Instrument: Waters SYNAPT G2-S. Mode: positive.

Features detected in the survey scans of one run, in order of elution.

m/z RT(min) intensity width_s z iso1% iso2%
311.257 14.00 6.0e2 52 - - -
433.330 14.00 5.8e2 61 - - -
549.491 14.00 5.7e2 29 - - -
883.696 14.00 5.7e2 42 - - -
944.709 14.00 5.4e2 42 - - -
818.584 14.00 5.2e2 20 - - -
831.589 14.00 5.1e2 31 - - -
165.991 14.00 4.8e2 20 - - -
946.777 14.00 4.7e2 13 - - -
549.414 14.00 4.7e2 40 - - -
771.611 14.03 1.4e3 63 - - -
921.490 14.03 1.1e3 38 1 69 -
804.523 14.03 6.1e2 38 - - -
901.544 14.03 5.8e2 59 - - -
859.484 14.03 4.7e2 27 - - -
588.509 14.03 4.6e2 19 - - -
932.791 14.03 4.5e2 18 - - -
623.503 14.06 3.2e4 50 1 43 -
607.354 14.06 5.9e3 13 1 32 -
603.534 14.06 3.6e3 84 - - -
905.513 14.06 3.1e3 40 - - -
573.487 14.06 2.9e3 92 1 39 -
629.336 14.06 2.8e3 13 1 42 -
576.506 14.06 2.4e3 103 - - -
313.273 14.06 1.7e3 65 - - -
843.513 14.06 1.1e3 38 1 57 34
832.500 14.06 1.0e3 48 - - -
653.549 14.06 1.0e3 48 - - -
931.532 14.06 8.5e2 27 - - -
385.274 14.06 7.1e2 44 - - -
795.689 14.06 7.0e2 42 - - -
811.534 14.06 6.7e2 15 - - -
677.436 14.06 6.4e2 56 - - -
662.468 14.06 6.3e2 31 - - -
1192.679 14.06 6.2e2 19 - - -
884.606 14.06 5.9e2 32 - - -
645.542 14.06 5.9e2 54 - - -
777.582 14.06 5.8e2 44 - - -
642.516 14.06 5.6e2 35 - - -
909.702 14.06 5.4e2 11 - - -
